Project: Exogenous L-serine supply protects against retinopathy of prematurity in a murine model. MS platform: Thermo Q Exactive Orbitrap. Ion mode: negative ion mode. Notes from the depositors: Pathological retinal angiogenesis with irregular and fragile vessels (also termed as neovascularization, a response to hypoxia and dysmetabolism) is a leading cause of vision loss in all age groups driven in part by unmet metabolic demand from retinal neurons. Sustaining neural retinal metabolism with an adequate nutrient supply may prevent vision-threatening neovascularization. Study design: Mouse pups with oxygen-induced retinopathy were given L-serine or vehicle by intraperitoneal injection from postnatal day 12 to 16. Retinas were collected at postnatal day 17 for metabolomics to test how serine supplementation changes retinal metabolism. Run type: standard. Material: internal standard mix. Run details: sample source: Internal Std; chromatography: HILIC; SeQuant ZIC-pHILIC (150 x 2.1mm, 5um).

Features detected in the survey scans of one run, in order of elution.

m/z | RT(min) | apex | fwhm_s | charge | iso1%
115.0386 | 2.39 | 1.3e4 | 16 | - | -
256.1191 | 2.39 | 1.2e4 | 26 | - | -
574.9153 | 2.39 | 1.2e4 | 10 | - | -
161.0534 | 2.39 | 1.2e4 | 27 | - | -
238.0721 | 2.39 | 1.0e4 | 28 | - | -
91.0130 | 2.43 | 7.9e3 | 7 | - | -
153.0767 | 2.46 | 1.2e4 | 35 | - | -
115.9382 | 2.48 | 1.2e4 | 32 | - | -
159.0490 | 2.48 | 9.8e3 | 24 | - | -
254.0784 | 2.48 | 9.0e3 | 11 | - | -
221.1030 | 2.52 | 1.6e4 | 21 | - | -
313.1741 | 2.52 | 1.4e4 | 13 | - | -
217.8346 | 2.52 | 1.3e4 | 30 | - | -
256.9598 | 2.52 | 1.2e4 | 13 | - | -
574.8906 | 2.52 | 1.2e4 | 9 | - | -
178.9824 | 2.52 | 1.2e4 | 8 | - | -
202.0801 | 2.52 | 1.1e4 | 12 | - | -
271.1301 | 2.52 | 1.1e4 | 13 | - | -
139.0055 | 2.54 | 1.6e4 | 109 | - | -
191.1063 | 2.54 | 1.1e4 | 31 | - | -
100.9843 | 2.54 | 1.0e4 | 22 | - | -
145.0142 | 2.54 | 8.8e3 | 10 | - | -
205.8310 | 2.57 | 1.1e4 | 19 | - | -
115.5761 | 2.57 | 1.1e4 | 16 | - | -
93.0193 | 2.59 | 1.4e4 | 16 | - | -
83.0103 | 2.59 | 1.3e4 | 8 | - | -
209.0566 | 2.59 | 1.3e4 | 21 | - | -
183.0298 | 2.59 | 1.3e4 | 24 | - | -
156.0300 | 2.59 | 1.3e4 | 16 | - | -
276.0991 | 2.59 | 1.1e4 | 30 | - | -
192.0513 | 2.59 | 1.0e4 | 9 | - | -
251.9937 | 2.59 | 1.0e4 | 9 | - | -
247.0936 | 2.59 | 9.2e3 | 14 | - | -
211.0804 | 2.61 | 1.0e4 | 10 | - | -
396.8636 | 2.61 | 9.8e3 | 21 | - | -
305.1258 | 2.61 | 8.8e3 | 10 | - | -
184.0694 | 2.61 | 8.8e3 | 9 | - | -
84.7038 | 2.63 | 1.9e4 | 30 | - | -
242.1147 | 2.63 | 1.3e4 | 7 | - | -
162.0532 | 2.63 | 1.3e4 | 19 | - | -
280.0941 | 2.63 | 1.2e4 | 12 | - | -
271.0938 | 2.63 | 1.1e4 | 14 | - | -
213.0960 | 2.63 | 1.1e4 | 20 | - | -
158.0582 | 2.63 | 1.1e4 | 8 | - | -
107.0553 | 2.66 | 3.6e4 | 23 | - | -
273.1094 | 2.66 | 1.4e4 | 42 | - | -
107.0599 | 2.66 | 1.4e4 | 53 | - | -
232.1190 | 2.66 | 1.4e4 | 20 | - | -
258.1096 | 2.66 | 1.2e4 | 20 | - | -
91.0127 | 2.66 | 9.9e3 | 14 | - | -
132.0298 | 2.66 | 9.7e3 | 24 | - | -
131.0076 | 2.66 | 9.0e3 | 20 | - | -
264.0991 | 2.68 | 2.8e4 | 88 | - | -
323.1673 | 2.68 | 1.0e4 | 23 | - | -
284.1253 | 2.68 | 9.8e3 | 8 | - | -
122.0474 | 2.68 | 9.6e3 | 12 | - | -
210.9124 | 2.68 | 9.1e3 | 12 | - | -
353.2145 | 2.68 | 8.7e3 | 16 | - | -
121.0029 | 2.70 | 1.6e4 | 42 | - | -
205.0909 | 2.70 | 1.3e4 | 7 | - | -
92.0129 | 2.70 | 1.2e4 | 14 | - | -
263.1039 | 2.70 | 1.2e4 | 16 | - | -
106.0990 | 2.70 | 1.1e4 | 11 | - | -
178.9823 | 2.70 | 1.0e4 | 8 | - | -
85.0030 | 2.72 | 1.3e4 | 11 | - | -
221.0294 | 2.72 | 9.6e3 | 10 | - | -
78.3851 | 2.72 | 9.4e3 | 14 | - | -
82.0478 | 2.75 | 1.2e4 | 11 | - | -
134.0457 | 2.79 | 3.6e4 | 56 | - | -
97.0030 | 2.79 | 2.0e4 | 20 | - | -
111.0379 | 2.79 | 1.6e4 | 82 | - | -
353.1992 | 2.79 | 1.6e4 | 7 | - | -
97.0506 | 2.79 | 1.4e4 | 15 | - | -
195.0872 | 2.79 | 1.3e4 | 44 | - | -
294.1097 | 2.79 | 1.2e4 | 31 | - | -
127.8958 | 2.79 | 1.2e4 | 34 | - | -
249.1484 | 2.82 | 1.8e4 | 19 | - | -
148.0865 | 2.82 | 1.2e4 | 18 | - | -
186.0851 | 2.82 | 1.0e4 | 25 | - | -
132.8663 | 2.84 | 3.2e4 | 23 | - | -
108.0463 | 2.84 | 1.1e4 | 7 | - | -
226.0915 | 2.86 | 1.2e4 | 9 | - | -
194.9472 | 2.86 | 1.0e4 | 12 | - | -
215.9691 | 2.89 | 3.6e4 | 9 | - | -
235.9738 | 2.89 | 2.0e4 | 17 | - | -
130.9297 | 2.91 | 3.2e4 | 17 | - | -
297.2422 | 2.91 | 2.7e4 | 17 | - | -
96.9343 | 2.91 | 2.4e4 | 11 | - | -
204.9333 | 2.91 | 2.0e4 | 20 | - | -
248.9575 | 2.91 | 2.0e4 | 21 | - | -
242.9078 | 2.91 | 1.9e4 | 10 | - | -
225.1846 | 2.91 | 1.8e4 | 14 | - | -
105.0318 | 2.91 | 1.7e4 | 50 | - | -
83.0375 | 2.91 | 1.7e4 | 53 | - | -
132.9279 | 2.91 | 1.7e4 | 26 | - | -
144.0474 | 2.91 | 1.5e4 | 8 | - | -
629.2442 | 2.91 | 1.4e4 | 43 | - | -
462.3013 | 2.91 | 1.4e4 | 24 | - | -
238.1085 | 2.91 | 1.3e4 | 9 | - | -
132.0293 | 2.91 | 1.3e4 | 59 | - | -
